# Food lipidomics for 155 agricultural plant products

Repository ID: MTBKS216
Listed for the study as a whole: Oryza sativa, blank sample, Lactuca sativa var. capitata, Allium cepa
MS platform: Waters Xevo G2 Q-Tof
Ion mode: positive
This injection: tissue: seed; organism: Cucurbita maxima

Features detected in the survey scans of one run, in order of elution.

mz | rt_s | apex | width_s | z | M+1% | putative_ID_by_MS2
899.6662 | 513 | 9.4e4 | 8 | - | - |
900.6608 | 513 | 8.8e4 | 11 | - | - |
902.1288 | 513 | 6.7e4 | 6 | - | - |
901.3844 | 513 | 6.4e4 | 6 | - | - |
834.7560 | 513 | 9.9e3 | 11 | 1 | 39 |
903.1096 | 513 | 9.9e3 | 6 | - | - |
897.8775 | 513 | 4.6e3 | 6 | - | - |
882.7539 | 513 | 3.9e3 | 11 | - | - |
1028.8867 | 513 | 3.5e3 | 8 | 1 | 82 |
901.0121 | 513 | 2.7e3 | 6 | - | - |
939.8109 | 515 | 9.7e4 | 11 | 1 | 63 | C59H107N2O6+
989.6530 | 515 | 6.6e3 | 11 | 1 | 62 |
987.6606 | 515 | 6.0e3 | 11 | - | - |
860.7691 | 517 | 1.4e5 | 8 | 1 | 60 | TG 51:3, C54H98O6 [M+NH4]+
1014.8645 | 517 | 5.2e3 | 13 | 1 | 96 |
796.7373 | 517 | 4.2e3 | 13 | - | - |
822.7523 | 519 | 1.2e5 | 9 | 1 | 57 | TG 48:1, C51H96O6 [M+NH4]+
924.7993 | 519 | 2.9e4 | 7 | 1 | 64 |
886.7832 | 521 | 9.9e5 | 9 | 1 | 58 | TG 53:4, C56H100O6 [M+NH4]+
928.8150 | 521 | 1.9e4 | 9 | - | - |
896.7638 | 521 | 6.1e3 | 11 | - | - |
912.7996 | 524 | 4.4e4 | 9 | 1 | 65 |
848.7676 | 526 | 4.8e6 | 9 | 1 | 66 | TG 50:2, C53H98O6 [M+NH4]+
849.0868 | 526 | 2.2e4 | 7 | - | - |
850.6073 | 526 | 1.8e4 | 7 | - | - |
576.5059 | 526 | 2.6e3 | 9 | - | - |
874.6628 | 528 | 6.4e4 | 13 | - | - |
874.5547 | 528 | 1.4e4 | 8 | - | - |
965.6520 | 528 | 3.7e3 | 8 | - | - |
963.6592 | 528 | 3.1e3 | 6 | - | - |
874.7839 | 530 | 5.4e6 | 11 | 1 | 72 |
876.1381 | 530 | 1.1e5 | 6 | - | - |
877.1178 | 530 | 7.8e4 | 6 | - | - |
915.8095 | 530 | 6.9e4 | 11 | 1 | 65 |
601.5163 | 532 | 4.3e3 | 9 | 1 | 41 |
905.6102 | 534 | 4.8e3 | 11 | - | - |
836.7634 | 534 | 4.5e3 | 13 | 1 | 54 |
900.8003 | 537 | 5.8e6 | 13 | 1 | 76 |
901.1716 | 537 | 1.6e5 | 11 | 1 | 89 |
902.9175 | 537 | 1.1e5 | 9 | - | - |
941.8256 | 537 | 9.6e4 | 13 | 1 | 67 |
901.6821 | 537 | 8.5e4 | 11 | 1 | 89 |
901.9390 | 537 | 7.9e4 | 9 | - | - |
904.1463 | 537 | 5.8e4 | 9 | - | - |
903.4011 | 537 | 5.3e4 | 9 | - | - |
904.3859 | 537 | 3.5e4 | 9 | - | - |
901.3727 | 537 | 2.2e4 | 11 | - | - |
900.5520 | 537 | 1.1e4 | 15 | 2 | 100 |
1031.9000 | 537 | 3.3e3 | 9 | - | - |
1016.8815 | 539 | 7.1e3 | 13 | 1 | 62 |
991.6697 | 539 | 7.0e3 | 11 | - | - |
989.6664 | 539 | 6.1e3 | 13 | 1 | 61 |
862.7828 | 541 | 2.5e5 | 8 | 1 | 60 | TG 51:2, C54H100O6 [M+NH4]+
926.8143 | 541 | 1.5e5 | 8 | 1 | 66 | TG 56:5, C59H104O6 [M+NH4]+
899.7896 | 541 | 7.2e3 | 8 | - | - |
704.6325 | 541 | 5.3e3 | 8 | - | - |
888.7986 | 543 | 6.4e5 | 10 | 1 | 61 | TG 53:3, C56H102O6 [M+NH4]+
824.7675 | 543 | 1.7e5 | 8 | 1 | 57 |
873.7662 | 543 | 4.1e3 | 17 | - | - |
850.7830 | 547 | 2.8e6 | 9 | 1 | 57 |
914.8145 | 547 | 7.2e4 | 9 | 1 | 63 | C58H108NO6+
876.7995 | 552 | 4.6e6 | 11 | 1 | 66 | TG 52:2, C55H102O6 [M+NH4]+
917.8255 | 552 | 7.8e4 | 11 | 1 | 55 | C57H109N2O6+
877.6803 | 552 | 6.2e4 | 9 | - | - |
879.1354 | 552 | 5.2e4 | 7 | - | - |
877.9402 | 552 | 3.1e4 | 13 | - | - |
877.1244 | 552 | 2.2e4 | 11 | - | - |
878.3892 | 552 | 1.1e4 | 7 | - | - |
880.1127 | 552 | 8.7e3 | 7 | - | - |
881.8039 | 552 | 8.3e3 | 9 | - | - |
877.4508 | 552 | 7.6e3 | 9 | - | - |
877.3589 | 552 | 6.2e3 | 7 | - | - |
992.8916 | 552 | 4.8e3 | 17 | 1 | 67 |
859.7656 | 552 | 3.0e3 | 11 | - | - |
877.8939 | 554 | 3.2e4 | 9 | - | - |
877.0343 | 554 | 8.4e3 | 9 | - | - |
991.6875 | 558 | 5.1e3 | 13 | 1 | 60 |
904.0665 | 558 | 5.0e3 | 13 | - | - |
603.5358 | 558 | 3.8e3 | 6 | - | - |
902.8151 | 560 | 4.8e6 | 13 | 1 | 70 | TG 54:3, C57H104O6 [M+NH4]+
904.1874 | 560 | 9.2e4 | 11 | - | - |
943.8406 | 560 | 8.2e4 | 13 | 1 | 71 | C59H111N2O6+
904.9284 | 560 | 8.1e4 | 8 | - | - |
905.1765 | 560 | 7.1e4 | 11 | - | - |
903.7003 | 560 | 6.3e4 | 11 | 1 | 74 |
903.9548 | 560 | 5.3e4 | 9 | - | - |
906.1637 | 560 | 2.8e4 | 9 | - | - |
903.9108 | 560 | 2.4e4 | 11 | - | - |
904.4260 | 560 | 1.7e4 | 11 | - | - |
905.6766 | 560 | 1.4e4 | 11 | - | - |
906.4037 | 560 | 1.2e4 | 9 | - | - |
993.6874 | 560 | 6.1e3 | 11 | 1 | 52 |
1032.9177 | 560 | 3.5e3 | 13 | 1 | 69 |
903.2808 | 560 | 3.2e3 | 13 | - | - |
903.1441 | 562 | 2.0e4 | 13 | - | - |
1018.8942 | 562 | 6.0e3 | 13 | 1 | 60 |
864.7974 | 565 | 5.9e4 | 11 | 1 | 61 | C54H106NO6+
706.6455 | 565 | 1.8e4 | 11 | 1 | 47 |
409.3817 | 565 | 7.0e3 | 13 | - | - |
875.7879 | 565 | 4.8e3 | 19 | - | - |
907.7648 | 565 | 4.0e3 | 13 | - | - |
693.6457 | 565 | 2.9e3 | 13 | - | - |
692.6299 | 567 | 1.0e4 | 9 | - | - |
928.8282 | 569 | 1.3e6 | 11 | 1 | 63 | TG 56:4, C59H106O6 [M+NH4]+
890.8128 | 569 | 2.3e5 | 13 | 1 | 65 | TG 53:2, C56H104O6 [M+NH4]+
969.8553 | 569 | 3.7e4 | 8 | 1 | 65 |
872.7682 | 569 | 5.2e3 | 19 | 1 | 64 |
874.7822 | 571 | 9.6e3 | 17 | - | - |
896.7690 | 571 | 4.3e3 | 12 | - | - |
848.7663 | 571 | 3.8e3 | 17 | 1 | 55 |
957.8608 | 571 | 3.3e3 | 13 | 1 | 58 |
852.7984 | 573 | 1.9e5 | 8 | 1 | 63 |
916.8298 | 573 | 6.5e4 | 8 | 1 | 72 | C58H110NO6+
898.7818 | 573 | 6.9e3 | 19 | - | - |
694.6453 | 573 | 3.6e3 | 17 | 1 | 47 |
720.6610 | 575 | 6.3e3 | 10 | - | - |
884.7728 | 575 | 4.0e3 | 6 | - | - |
878.8139 | 577 | 2.5e6 | 8 | 1 | 58 | TG 52:1, C55H104O6 [M+NH4]+
919.8408 | 577 | 5.7e4 | 8 | 1 | 62 | C57H111N2O6+
954.8438 | 577 | 5.8e3 | 6 | - | - |
994.8989 | 577 | 4.2e3 | 11 | 1 | 78 |
1008.9114 | 577 | 3.0e3 | 6 | - | - |
948.8562 | 579 | 4.3e3 | 12 | 1 | 48 |
1175.9927 | 579 | 3.5e3 | 10 | - | - |
605.5490 | 579 | 3.1e3 | 8 | - | - |
904.9165 | 581 | 2.1e4 | 10 | - | - |
904.8294 | 583 | 3.8e6 | 12 | 1 | 63 | TG 54:2, C57H106O6 [M+NH4]+
945.8551 | 583 | 7.8e4 | 12 | 1 | 66 | C59H113N2O6+
905.2096 | 583 | 6.0e4 | 8 | 2 | 68 |
906.2048 | 583 | 5.6e4 | 8 | - | - |
906.9415 | 583 | 5.0e4 | 8 | - | - |
907.1919 | 583 | 4.0e4 | 8 | - | - |
905.9751 | 583 | 3.1e4 | 10 | - | - |
906.7105 | 583 | 2.3e4 | 12 | - | - |
905.1590 | 583 | 1.8e4 | 10 | - | - |
908.1803 | 583 | 9.6e3 | 8 | - | - |
942.8447 | 583 | 7.7e3 | 12 | 1 | 63 |
905.0721 | 583 | 7.7e3 | 10 | - | - |
907.4342 | 583 | 6.5e3 | 10 | - | - |
1020.9117 | 583 | 6.0e3 | 8 | 1 | 60 |
907.6958 | 583 | 5.6e3 | 12 | - | - |
1034.9261 | 583 | 3.7e3 | 12 | 1 | 82 |
995.7055 | 583 | 3.0e3 | 12 | 1 | 69 |
908.4209 | 583 | 2.9e3 | 10 | - | - |
887.7911 | 583 | 2.8e3 | 10 | - | - |
905.9235 | 585 | 3.0e4 | 16 | - | - |
603.5314 | 585 | 3.0e3 | 10 | - | - |
910.8085 | 585 | 3.0e3 | 12 | - | - |
930.8441 | 589 | 1.2e6 | 10 | 1 | 64 |
866.8173 | 589 | 2.8e3 | 10 | - | - |
971.8704 | 591 | 3.3e4 | 8 | 1 | 72 | C61H115N2O6+
930.7296 | 591 | 1.1e4 | 8 | - | - |
1046.9203 | 591 | 2.7e3 | 8 | - | - |
892.8303 | 593 | 4.8e4 | 8 | 1 | 66 | TG 53:1, C56H106O6 [M+NH4]+
936.8025 | 593 | 6.3e3 | 10 | - | - |
409.3850 | 593 | 5.0e3 | 10 | - | - |
951.7758 | 593 | 4.0e3 | 10 | - | - |
877.8007 | 595 | 6.8e3 | 16 | - | - |
969.8610 | 595 | 4.3e3 | 10 | - | - |
873.7679 | 595 | 3.4e3 | 16 | - | - |
956.8603 | 597 | 3.8e5 | 9 | 1 | 69 | TG 58:4, C61H110O6 [M+NH4]+
1150.9893 | 597 | 6.4e3 | 10 | 1 | 93 |
997.8871 | 599 | 1.6e4 | 9 | 1 | 74 | C63H117N2O6+
961.8171 | 599 | 1.1e4 | 7 | 1 | 76 |
1177.0084 | 599 | 7.9e3 | 6 | 1 | 68 |
977.7914 | 599 | 4.1e3 | 7 | 1 | 73 |
419.3133 | 599 | 2.8e3 | 39 | - | - |
918.8446 | 601 | 4.8e4 | 9 | 1 | 67 | C58H112NO6+
885.7792 | 602 | 2.7e3 | 7 | - | - |
880.8286 | 604 | 1.2e5 | 7 | 1 | 59 | TG 52:0, C55H106O6 [M+NH4]+
944.8599 | 604 | 2.1e4 | 7 | 1 | 65 | C60H110O6 [M+NH4]+
911.8031 | 606 | 8.8e3 | 10 | 1 | 53 |
906.9957 | 606 | 4.6e3 | 10 | - | - |
927.7726 | 606 | 4.1e3 | 8 | - | - |
1022.9197 | 606 | 4.0e3 | 12 | 1 | 76 |
906.8443 | 608 | 1.3e6 | 10 | 1 | 60 | TG 54:1, C57H108O6 [M+NH4]+
947.8706 | 608 | 3.6e4 | 10 | 1 | 70 | C59H115N2O6+
982.8791 | 608 | 7.0e3 | 8 | 1 | 74 |
970.8744 | 612 | 5.5e4 | 8 | 1 | 66 | TG 59:4, C62H112O6 [M+NH4]+
932.8604 | 614 | 1.1e6 | 10 | 1 | 64 | TG 56:2, C59H110O6 [M+NH4]+
973.8864 | 614 | 3.6e4 | 10 | 1 | 68 | C61H117N2O6+
937.8045 | 614 | 7.4e3 | 14 | - | - |
953.7851 | 614 | 4.3e3 | 12 | - | - |
1048.9406 | 614 | 3.3e3 | 8 | 1 | 98 |
933.0735 | 614 | 2.7e3 | 8 | - | - |
937.8142 | 617 | 1.3e4 | 13 | - | - |
1153.0065 | 617 | 7.9e3 | 8 | 1 | 90 |
953.8028 | 617 | 2.9e3 | 17 | - | - |
901.8069 | 619 | 7.5e3 | 21 | - | - |
899.7847 | 619 | 6.6e3 | 17 | - | - |
903.8187 | 619 | 5.8e3 | 21 | - | - |
896.7722 | 619 | 5.5e3 | 8 | - | - |
873.7751 | 619 | 5.3e3 | 8 | - | - |
1179.0259 | 619 | 5.1e3 | 8 | 1 | 85 |
958.8777 | 621 | 4.3e5 | 9 | 1 | 68 | TG 58:3, C61H112O6 [M+NH4]+
999.9052 | 621 | 1.5e4 | 8 | 1 | 79 | C63H119N2O6+
962.8828 | 621 | 5.3e3 | 13 | - | - |
979.8099 | 621 | 4.4e3 | 9 | 1 | 65 |
963.8357 | 622 | 9.8e3 | 6 | 1 | 62 |
920.8578 | 625 | 9.0e3 | 9 | 1 | 62 |
898.7830 | 626 | 8.7e3 | 6 | - | - |
872.7658 | 626 | 7.8e3 | 21 | - | - |
875.7855 | 626 | 5.0e3 | 24 | - | - |
896.7660 | 626 | 4.9e3 | 6 | 1 | 18 |
903.8127 | 626 | 3.8e3 | 9 | - | - |
870.8283 | 626 | 2.8e3 | 7 | - | - |
984.8928 | 628 | 2.4e5 | 8 | 1 | 70 | TG 60:4, C63H114O6 [M+NH4]+
1025.9185 | 628 | 1.2e4 | 8 | 1 | 73 |
1005.8186 | 628 | 4.0e3 | 6 | 1 | 69 |
989.8509 | 630 | 1.1e4 | 11 | 1 | 57 |
946.8747 | 631 | 6.9e4 | 9 | 1 | 67 | TG 57:2, C60H112O6 [M+NH4]+
972.8896 | 635 | 5.6e4 | 7 | 1 | 66 | TG 59:3, C62H114O6 [M+NH4]+
908.8611 | 635 | 4.4e4 | 9 | 1 | 61 | TG 54:0, C57H110O6 [M+NH4]+
1155.0182 | 636 | 3.5e3 | 14 | 1 | 85 |
955.8074 | 636 | 3.2e3 | 7 | - | - |
934.8759 | 638 | 2.8e5 | 8 | 1 | 65 |
939.8320 | 638 | 1.1e4 | 7 | 1 | 61 |
1181.0340 | 642 | 2.7e3 | 12 | 1 | 100 |
998.9057 | 643 | 4.0e4 | 6 | 1 | 71 | TG 61:4, C64H116O6 [M+NH4]+
1001.9179 | 645 | 1.8e4 | 10 | 1 | 69 | C63H121N2O6+
965.8472 | 645 | 1.2e4 | 10 | 1 | 70 |
982.8309 | 645 | 3.0e3 | 10 | 1 | 41 |
960.8911 | 647 | 4.0e5 | 10 | 1 | 68 | TG 58:2, C61H114O6 [M+NH4]+
981.8156 | 647 | 4.6e3 | 10 | - | - |
986.9067 | 650 | 2.2e5 | 8 | 1 | 72 | TG 60:3, C63H116O6 [M+NH4]+
1027.9324 | 650 | 9.9e3 | 8 | 1 | 84 |
991.8604 | 652 | 8.0e3 | 8 | 1 | 65 |
1007.8358 | 652 | 4.1e3 | 10 | 1 | 57 |
948.8919 | 654 | 1.2e4 | 8 | 1 | 63 | C60H118NO6+
419.3143 | 656 | 3.7e3 | 68 | - | - |
1012.9249 | 659 | 7.6e4 | 8 | 1 | 71 | TG 62:4, C65H118O6 [M+NH4]+
1017.8824 | 659 | 4.5e3 | 7 | 1 | 80 |
1053.9500 | 659 | 4.4e3 | 8 | 1 | 91 |
974.9099 | 662 | 4.4e4 | 8 | 1 | 70 | TG 59:2, C62H116O6 [M+NH4]+
979.8642 | 662 | 3.3e3 | 8 | 1 | 65 |
1000.9244 | 666 | 2.3e4 | 7 | 1 | 69 | TG 61:3, C64H118O6 [M+NH4]+
936.8942 | 666 | 1.2e4 | 8 | 1 | 58 |
900.7997 | 669 | 9.9e3 | 5 | 1 | 55 |
874.7854 | 669 | 7.0e3 | 7 | 1 | 53 |
902.8115 | 669 | 6.2e3 | 8 | - | - |
873.7725 | 669 | 4.4e3 | 6 | - | - |
876.7953 | 669 | 4.3e3 | 7 | - | - |
897.7756 | 669 | 4.0e3 | 7 | - | - |
904.8342 | 669 | 2.8e3 | 6 | - | - |
848.7596 | 669 | 2.7e3 | 3 | - | - |
962.9090 | 670 | 8.9e4 | 7 | 1 | 69 | TG 58:1, C61H116O6 [M+NH4]+
967.8663 | 670 | 6.3e3 | 8 | 1 | 55 |
1003.9355 | 670 | 5.7e3 | 9 | 1 | 79 |
1127.0582 | 670 | 3.5e3 | 9 | 1 | 63 |
1026.9357 | 676 | 3.5e3 | 6 | 1 | 73 |
993.8812 | 677 | 8.4e3 | 9 | 1 | 69 |
988.9234 | 678 | 1.3e5 | 10 | 1 | 71 | TG 60:2, C63H118O6 [M+NH4]+
1029.9501 | 678 | 8.6e3 | 11 | 1 | 73 |
1009.8548 | 678 | 4.2e3 | 9 | 1 | 54 |
898.7840 | 679 | 3.7e3 | 4 | 1 | 52 |
874.7841 | 679 | 3.4e3 | 4 | - | - |
900.7983 | 679 | 3.3e3 | 6 | - | - |
902.8076 | 679 | 3.1e3 | 4 | 1 | 55 |
1055.9685 | 683 | 2.9e3 | 9 | 1 | 95 |
1014.9392 | 685 | 4.5e4 | 8 | 1 | 71 | TG 62:3, C65H120O6 [M+NH4]+
1019.8958 | 685 | 3.4e3 | 8 | 1 | 69 |
976.9224 | 687 | 7.4e3 | 9 | 1 | 59 |
149.9310 | 691 | 2.7e3 | 142 | - | - |
419.3146 | 692 | 4.4e3 | 11 | - | - |
1040.9535 | 695 | 7.1e3 | 6 | 1 | 77 |
1002.9392 | 696 | 1.1e4 | 9 | 1 | 75 | C64H124NO6+
991.9566 | 701 | 2.9e3 | 2 | - | - |
965.9264 | 702 | 2.8e3 | 10 | 1 | 30 |
964.9243 | 703 | 4.5e3 | 9 | - | - |
170.1287 | 703 | 3.5e3 | 33 | - | - |
990.9403 | 706 | 2.1e4 | 10 | 1 | 70 | TG 60:1, C63H120O6 [M+NH4]+
1016.9564 | 718 | 2.2e4 | 10 | 1 | 76 | TG 62:2, C65H122O6 [M+NH4]+
1042.9695 | 724 | 4.4e3 | 5 | - | - |
1042.9649 | 725 | 4.2e3 | 5 | - | - |
1043.9775 | 726 | 3.5e3 | 6 | - | - |
419.3138 | 730 | 5.0e3 | 56 | - | - |
170.1272 | 731 | 3.0e3 | 3 | - | - |
900.7992 | 736 | 2.7e3 | 2 | 1 | 39 |
170.1289 | 740 | 3.3e3 | 51 | - | - |
391.2828 | 743 | 9.2e3 | 147 | - | - |
121.1226 | 746 | 2.7e3 | 48 | - | - |
419.3139 | 749 | 5.3e3 | 12 | - | - |
392.2828 | 752 | 2.7e3 | 2 | - | - |
1018.9674 | 754 | 3.4e3 | 9 | - | - |
144.9828 | 803 | 1.1e4 | 41 | 1 | 5 |
